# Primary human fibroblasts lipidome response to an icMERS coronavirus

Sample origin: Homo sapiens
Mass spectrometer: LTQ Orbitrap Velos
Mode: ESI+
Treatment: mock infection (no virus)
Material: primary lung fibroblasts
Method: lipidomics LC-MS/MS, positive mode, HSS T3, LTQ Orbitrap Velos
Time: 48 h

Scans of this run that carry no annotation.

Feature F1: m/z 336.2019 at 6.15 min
M/Z | height
319.234 | 199
318.231 | 1000
308.309 | 103
294.294 | 43
291.249 | 31
290.238 | 39
276.273 | 59
273.198 | 96
269.287 | 48
262.287 | 59
252.148 | 287
242.206 | 46
234.219 | 58
189.187 | 45
179.130 | 36
141.064 | 53
139.130 | 79
136.051 | 43
131.079 | 80
121.123 | 32
113.132 | 55
111.104 | 60
101.050 | 91
97.064 | 95
95.097 | 46

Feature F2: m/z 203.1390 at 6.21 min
M/Z | height
185.211 | 54
175.125 | 106
170.065 | 124
156.030 | 38
155.127 | 770
147.079 | 41
140.151 | 153
123.048 | 66
113.040 | 102
112.048 | 144
74.018 | 1000

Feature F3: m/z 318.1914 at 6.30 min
M/Z | height
318.193 | 141
301.154 | 854
300.270 | 1000
283.221 | 94
282.249 | 60
273.245 | 178
272.310 | 80
255.244 | 97
237.177 | 147
235.221 | 57
209.116 | 68
188.237 | 55
184.116 | 61
171.085 | 365
168.906 | 70
167.049 | 88
153.024 | 55
141.034 | 69
127.003 | 157
125.104 | 122
123.070 | 133
121.140 | 63
115.074 | 91
112.975 | 666
110.972 | 117
99.025 | 136
97.127 | 139
83.117 | 123

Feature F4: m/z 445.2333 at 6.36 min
M/Z | height
429.097 | 1000
428.292 | 169
427.345 | 212
426.703 | 44
413.135 | 57
400.431 | 49
399.273 | 60
387.310 | 156
385.226 | 123
371.245 | 173
369.310 | 103
353.276 | 49
341.115 | 61
329.251 | 349
326.983 | 53
313.169 | 163
311.234 | 53
297.210 | 100
296.349 | 73
295.357 | 245
255.156 | 241
253.146 | 125
239.186 | 107
209.123 | 49
197.088 | 98
195.161 | 77
181.048 | 78
122.982 | 68

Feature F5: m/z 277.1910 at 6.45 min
M/Z | height
260.193 | 124
259.105 | 1000
249.143 | 100
245.079 | 153
241.180 | 103
235.013 | 131
231.193 | 180
221.109 | 266
219.120 | 161
217.056 | 167
209.042 | 45
207.060 | 33
205.068 | 129
203.103 | 181
201.034 | 50
195.102 | 38
193.232 | 40
189.105 | 35
181.114 | 122
163.060 | 51
157.113 | 55
151.170 | 44
149.078 | 178
146.181 | 43
141.045 | 38
139.105 | 48
125.032 | 33
123.078 | 57

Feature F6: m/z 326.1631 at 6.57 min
M/Z | height
311.235 | 156
309.183 | 779
308.209 | 1000
307.278 | 151
298.209 | 146
294.259 | 392
291.158 | 247
290.362 | 103
281.151 | 920
280.326 | 250
279.142 | 72
270.191 | 72
268.230 | 89
266.088 | 337
253.197 | 79
252.153 | 207
251.070 | 110
250.268 | 191
248.159 | 102
243.140 | 857
225.107 | 107
219.089 | 630
194.040 | 96
183.089 | 143
174.963 | 80
158.928 | 80
127.015 | 74
123.081 | 128

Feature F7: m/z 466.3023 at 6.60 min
M/Z | height
449.187 | 1000
448.352 | 255
421.251 | 207
419.358 | 92
408.347 | 112
406.450 | 38
393.282 | 56
381.304 | 83

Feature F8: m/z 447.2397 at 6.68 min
M/Z | height
431.169 | 151
430.139 | 36
429.294 | 149
405.371 | 35
402.318 | 394
400.304 | 43
391.363 | 55
389.285 | 359
388.333 | 69
387.314 | 69
360.334 | 40
348.362 | 74
333.246 | 91
327.355 | 74
311.162 | 74
307.211 | 43
289.105 | 1000
217.170 | 30
181.005 | 135
141.117 | 69

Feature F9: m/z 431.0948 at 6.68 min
M/Z | height
431.095 | 1000
384.222 | 64
383.218 | 149
371.202 | 26
311.181 | 18
311.087 | 15
274.099 | 479
273.091 | 59
257.096 | 31
225.147 | 17
210.950 | 23
208.953 | 38
181.065 | 64
131.008 | 69
98.984 | 100

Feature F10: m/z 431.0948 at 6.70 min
M/Z | height
414.222 | 130
413.327 | 732
412.346 | 102
387.284 | 116
386.163 | 367
385.289 | 151
384.366 | 732
383.297 | 1000
371.264 | 202
368.238 | 142
357.210 | 496
343.115 | 231
339.099 | 137
330.256 | 224
320.900 | 860
319.999 | 114
318.934 | 436
311.166 | 373
299.266 | 114
297.247 | 120
293.241 | 111
283.235 | 150
255.134 | 151
239.140 | 130
225.130 | 180
211.025 | 129
209.047 | 145
197.146 | 112

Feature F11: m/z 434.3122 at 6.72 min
M/Z | height
389.234 | 1000
388.244 | 164
371.281 | 37
333.212 | 249

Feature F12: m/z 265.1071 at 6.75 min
M/Z | height
247.157 | 1000
233.167 | 43
229.220 | 47
219.165 | 275
207.200 | 32
206.111 | 37
205.176 | 55
137.027 | 47
129.056 | 207
119.015 | 120
110.965 | 62
81.060 | 36

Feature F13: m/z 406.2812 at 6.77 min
M/Z | height
389.185 | 554
388.232 | 537
374.281 | 45
370.287 | 118
362.235 | 210
361.211 | 1000
360.134 | 75
348.415 | 72
347.269 | 36
346.351 | 53
343.250 | 185
318.153 | 48
313.263 | 44
308.082 | 36
306.314 | 37
304.120 | 835
290.273 | 35
276.157 | 34
206.230 | 55
205.059 | 32
169.119 | 31
157.066 | 42
141.140 | 38
123.066 | 39
111.047 | 44
99.003 | 48
96.998 | 36
95.079 | 33

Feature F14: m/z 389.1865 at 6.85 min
M/Z | height
389.187 | 33
333.192 | 779
315.182 | 55
243.150 | 33
107.076 | 149
106.073 | 560
105.070 | 1000

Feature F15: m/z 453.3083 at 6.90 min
M/Z | height
408.249 | 1000
372.228 | 88
361.236 | 169
360.228 | 38
332.233 | 74
292.202 | 210
260.152 | 67
210.185 | 49

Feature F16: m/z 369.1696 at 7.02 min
M/Z | height
351.242 | 58
309.232 | 37
263.039 | 75
249.100 | 217
233.134 | 115
185.116 | 43
119.005 | 55
104.993 | 1000

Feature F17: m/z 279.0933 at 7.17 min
M/Z | height
261.192 | 1000
247.191 | 76
243.256 | 142
237.247 | 81
233.241 | 71
223.188 | 62
221.164 | 184
219.087 | 116
217.214 | 40
216.246 | 32
209.168 | 73
207.154 | 33
205.043 | 860
193.161 | 46
167.049 | 36
165.118 | 35
151.046 | 30
148.965 | 285
123.054 | 37
109.124 | 67

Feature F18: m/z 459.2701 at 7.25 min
M/Z | height
442.379 | 223
441.364 | 816
427.394 | 164
423.256 | 118
415.204 | 222
414.281 | 370
413.199 | 118
403.459 | 1000
401.371 | 276
400.404 | 119
399.181 | 353
383.318 | 205
373.359 | 177
360.356 | 202
358.374 | 186
356.242 | 161
348.356 | 180
337.265 | 106
329.295 | 103
309.245 | 99
271.232 | 100
269.124 | 210
265.177 | 109
259.135 | 191
255.073 | 131
253.201 | 176
237.168 | 117
137.024 | 157

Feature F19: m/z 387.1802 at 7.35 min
M/Z | height
369.213 | 35
281.079 | 503
265.118 | 113
263.073 | 179
245.042 | 44
233.025 | 49
187.057 | 30
144.985 | 48
126.944 | 169
118.971 | 71
105.011 | 1000
96.987 | 43

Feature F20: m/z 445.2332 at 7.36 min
M/Z | height
435.915 | 120
429.204 | 1000
428.345 | 150
427.330 | 317
417.715 | 95
413.452 | 39
412.741 | 65
409.704 | 67
400.400 | 295
376.319 | 113
371.264 | 41
361.218 | 47
341.032 | 42
339.216 | 44
329.280 | 118
325.200 | 112
313.236 | 39
311.223 | 136
309.264 | 213
292.264 | 42
287.234 | 118
233.093 | 64
209.186 | 148
203.211 | 42
198.005 | 102
195.156 | 80
181.121 | 64
167.148 | 46

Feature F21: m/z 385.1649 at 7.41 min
M/Z | height
367.178 | 504
265.133 | 44
249.088 | 1000
231.115 | 68
118.985 | 113

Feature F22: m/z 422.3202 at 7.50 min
M/Z | height
377.263 | 1000
376.260 | 114

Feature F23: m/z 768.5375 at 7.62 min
M/Z | height
751.555 | 859
750.495 | 1000
738.496 | 236
734.673 | 280
725.296 | 182
710.302 | 322
707.030 | 282
697.386 | 339
696.376 | 162
686.085 | 199
683.238 | 486
669.691 | 268
650.323 | 189
636.689 | 220
633.578 | 280
586.076 | 427
577.557 | 334
558.232 | 251
548.362 | 179
511.668 | 180
485.351 | 150
484.508 | 192
448.409 | 213
409.236 | 284
393.413 | 940
391.020 | 247
376.405 | 639
366.128 | 813

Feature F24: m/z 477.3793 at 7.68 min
M/Z | height
377.331 | 104
376.350 | 174
102.058 | 1000

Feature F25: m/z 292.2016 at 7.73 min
M/Z | height
275.232 | 250
274.238 | 281
219.207 | 60
218.243 | 72
210.186 | 299
209.136 | 1000

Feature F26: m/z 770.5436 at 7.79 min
M/Z | height
761.698 | 372
753.623 | 274
752.616 | 262
751.195 | 173
745.156 | 177
734.247 | 205
727.005 | 252
711.978 | 209
710.143 | 215
694.269 | 400
685.113 | 207
682.154 | 173
681.493 | 188
674.135 | 185
667.706 | 194
649.637 | 180
635.042 | 284
612.516 | 160
605.432 | 301
570.377 | 344
559.418 | 207
547.327 | 187
543.220 | 159
531.442 | 218
395.405 | 1000
393.283 | 342
365.211 | 205
275.149 | 203

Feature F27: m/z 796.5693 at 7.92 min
M/Z | height
779.546 | 353
778.355 | 1000
760.471 | 238
738.301 | 179
736.449 | 385
711.705 | 791
705.428 | 545
696.181 | 175
691.444 | 292
649.257 | 291
641.719 | 307
617.278 | 207
579.228 | 203
557.631 | 257
551.367 | 417
513.604 | 272
511.458 | 254
509.621 | 225
503.281 | 307
482.421 | 390
475.344 | 444
451.147 | 229
421.462 | 914
417.190 | 168
410.229 | 323
398.251 | 786
376.305 | 425
179.087 | 216

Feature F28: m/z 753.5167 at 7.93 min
M/Z | height
660.732 | 32
425.917 | 36
378.266 | 499
377.263 | 1000
376.260 | 573
370.062 | 33
209.157 | 30
145.027 | 33

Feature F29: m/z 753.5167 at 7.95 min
M/Z | height
378.281 | 543
377.277 | 1000
376.296 | 606

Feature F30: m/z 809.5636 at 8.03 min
M/Z | height
791.403 | 385
783.040 | 283
765.927 | 385
749.130 | 106
745.291 | 81
738.953 | 196
725.365 | 148
723.667 | 141
722.562 | 263
710.244 | 114
703.535 | 114
689.441 | 156
669.415 | 121
637.245 | 100
629.268 | 99
621.554 | 302
620.380 | 163
547.357 | 99
453.349 | 111
437.111 | 196
434.142 | 1000
433.099 | 221
416.260 | 201
409.259 | 113
376.352 | 162
371.162 | 82
302.202 | 160
207.079 | 90

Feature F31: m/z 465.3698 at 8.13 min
M/Z | height
448.359 | 196
446.892 | 140
437.171 | 35
433.159 | 67
431.516 | 83
429.413 | 89
421.190 | 67
420.399 | 507
409.098 | 41
407.286 | 51
406.679 | 76
405.419 | 146
402.350 | 812
391.248 | 80
388.336 | 80
385.346 | 41
380.283 | 44
378.362 | 1000
377.348 | 564
376.299 | 358
365.098 | 34
351.059 | 31
335.237 | 39
331.247 | 50
309.239 | 76
307.193 | 43
250.288 | 131
165.027 | 36

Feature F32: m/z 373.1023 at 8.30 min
M/Z | height
313.198 | 1000
313.160 | 370
275.028 | 254
271.112 | 409
240.761 | 389
239.129 | 333
197.079 | 446
187.095 | 470
171.926 | 315
138.024 | 276
137.963 | 326
123.042 | 433

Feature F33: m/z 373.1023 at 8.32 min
M/Z | height
364.851 | 130
356.206 | 212
355.198 | 1000
341.252 | 286
335.200 | 92
329.242 | 172
328.183 | 158
327.110 | 237
317.194 | 202
315.268 | 206
313.229 | 906
310.325 | 216
298.331 | 92
292.254 | 90
291.176 | 84
288.122 | 86
268.276 | 86
257.122 | 281
253.128 | 279
241.264 | 127
237.149 | 92
221.053 | 99
213.157 | 112
191.161 | 114
183.183 | 171
139.000 | 96
122.955 | 84
116.151 | 83

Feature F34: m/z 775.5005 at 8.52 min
M/Z | height
400.247 | 561
399.245 | 1000
398.241 | 570

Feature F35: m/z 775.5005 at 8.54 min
M/Z | height
690.463 | 32
400.262 | 669
399.263 | 1000
398.261 | 591

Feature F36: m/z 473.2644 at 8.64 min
M/Z | height
458.530 | 182
456.175 | 1000
455.350 | 871
441.127 | 389
439.237 | 207
429.247 | 168
428.365 | 313
427.245 | 159
426.418 | 541
425.420 | 689
415.283 | 361
413.216 | 554
399.388 | 260
388.290 | 145
374.318 | 113
373.305 | 180
371.355 | 214
357.230 | 107
347.281 | 120
333.301 | 124
302.324 | 99
267.270 | 162
258.071 | 131
193.099 | 129
185.205 | 281
184.236 | 356
123.033 | 173
102.015 | 383

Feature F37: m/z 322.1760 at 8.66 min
M/Z | height
305.195 | 260
304.229 | 541
292.311 | 50
290.149 | 41
287.089 | 39
286.335 | 55
280.281 | 36
277.205 | 129
276.068 | 35
266.227 | 1000
265.271 | 46
263.178 | 78
262.245 | 35
252.189 | 45
238.284 | 112
208.208 | 41
183.204 | 38
156.161 | 38

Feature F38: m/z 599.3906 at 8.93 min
M/Z | height
581.498 | 39
538.552 | 60
467.403 | 723
424.402 | 31
416.303 | 627
386.359 | 43
385.304 | 923
383.389 | 31
302.247 | 267
299.048 | 31
298.218 | 1000
216.095 | 644
184.182 | 54
166.069 | 58
159.069 | 68

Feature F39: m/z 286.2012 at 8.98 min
M/Z | height
269.146 | 1000
268.235 | 221
251.186 | 126
250.168 | 33
223.132 | 37
215.153 | 41
212.131 | 40
207.219 | 46
195.171 | 35
186.190 | 120

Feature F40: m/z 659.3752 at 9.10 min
M/Z | height
642.703 | 518
641.629 | 1000
614.544 | 204
601.367 | 993
599.329 | 862
597.542 | 269
585.532 | 319
574.808 | 552
559.700 | 189
547.719 | 246
545.500 | 335
540.572 | 152
493.198 | 435
454.384 | 183
407.284 | 257
393.130 | 189
381.267 | 217
373.326 | 207
371.351 | 192
369.338 | 193
336.372 | 270
318.033 | 193
297.191 | 177
288.353 | 176
287.110 | 317
286.095 | 196
268.128 | 214
255.073 | 165

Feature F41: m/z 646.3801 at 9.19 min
M/Z | height
601.348 | 1000
583.424 | 41
529.289 | 186
401.250 | 128
201.048 | 65

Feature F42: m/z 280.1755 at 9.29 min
M/Z | height
263.086 | 851
262.185 | 341
244.165 | 46
232.166 | 87
207.106 | 222
206.206 | 109
205.118 | 47
150.956 | 288
144.957 | 1000
88.939 | 449

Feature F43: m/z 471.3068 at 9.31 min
M/Z | height
454.408 | 43
453.350 | 33
426.294 | 37
424.407 | 172
415.233 | 70
403.147 | 58
386.157 | 41
385.119 | 323
372.209 | 80
371.248 | 1000
331.202 | 202
302.183 | 85
192.976 | 52
184.163 | 32

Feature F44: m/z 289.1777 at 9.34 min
M/Z | height
272.170 | 179
271.177 | 1000
261.248 | 102
257.163 | 42
247.246 | 83
245.272 | 45
243.991 | 35
243.170 | 275
233.154 | 43
231.146 | 64
229.122 | 160
219.160 | 65
217.251 | 36
205.135 | 143
189.108 | 41
177.065 | 34
175.060 | 39
167.173 | 37
165.127 | 45
149.077 | 57
125.032 | 40
123.065 | 57
107.136 | 108
106.119 | 342
88.094 | 83

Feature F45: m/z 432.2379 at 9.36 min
M/Z | height
415.234 | 44
387.193 | 360
331.130 | 1000
275.067 | 35
105.070 | 87
98.984 | 47

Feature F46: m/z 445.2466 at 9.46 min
M/Z | height
436.889 | 41
429.169 | 1000
428.307 | 269
427.293 | 186
401.065 | 31
400.413 | 38
399.445 | 45
387.398 | 139
386.193 | 51
385.241 | 56
371.317 | 69
363.183 | 55
361.315 | 34
360.425 | 41
341.138 | 107
310.359 | 32
297.247 | 37
239.195 | 32
211.176 | 41
197.089 | 32
191.124 | 34

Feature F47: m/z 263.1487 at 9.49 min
M/Z | height
245.183 | 957
235.183 | 187
233.057 | 61
231.076 | 31
227.205 | 64
221.068 | 82
219.237 | 64
217.100 | 770
207.150 | 346
205.212 | 162
203.169 | 58
193.107 | 71
191.187 | 80
189.192 | 95
187.207 | 35
179.124 | 53
177.078 | 106
175.126 | 62
164.932 | 46
163.212 | 100
161.070 | 43
151.095 | 73
149.185 | 112
141.004 | 1000
135.054 | 49
132.033 | 672
123.084 | 83

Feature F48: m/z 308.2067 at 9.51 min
M/Z | height
291.273 | 289
290.338 | 1000
281.315 | 153
280.349 | 89
276.338 | 60
272.214 | 190
266.983 | 44
264.100 | 78
262.247 | 187
252.178 | 208
250.287 | 166
249.298 | 108
248.214 | 124
222.207 | 55
212.180 | 55
207.156 | 146
189.122 | 45
182.160 | 66
173.100 | 80
170.203 | 53
169.165 | 58
154.152 | 47
151.162 | 120
140.184 | 98
139.136 | 89
124.983 | 42
120.104 | 54
119.090 | 425

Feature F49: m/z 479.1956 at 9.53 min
M/Z | height
447.235 | 170
434.461 | 85
424.210 | 105
423.169 | 1000
367.177 | 35

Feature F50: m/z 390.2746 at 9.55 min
M/Z | height
375.320 | 40
373.293 | 175
372.317 | 408
363.321 | 34
360.101 | 38
346.081 | 45
345.261 | 108
344.371 | 45
335.120 | 92
334.160 | 1000
333.129 | 364
332.164 | 67
327.293 | 116
316.329 | 151
307.226 | 182
306.306 | 114
305.032 | 55
302.196 | 45
293.228 | 75
251.293 | 41
250.047 | 34
209.140 | 37
183.158 | 31

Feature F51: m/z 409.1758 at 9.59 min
M/Z | height
392.230 | 1000
391.352 | 508
390.329 | 210
374.380 | 49
373.357 | 32
365.238 | 32
364.302 | 150
363.298 | 67
352.179 | 35
351.400 | 96
349.235 | 118
337.166 | 40
336.133 | 374
333.275 | 41
331.397 | 33
327.136 | 400
326.244 | 88
321.264 | 40
309.169 | 76
308.240 | 127
307.173 | 92
306.226 | 52
291.248 | 36
261.272 | 44
243.071 | 38
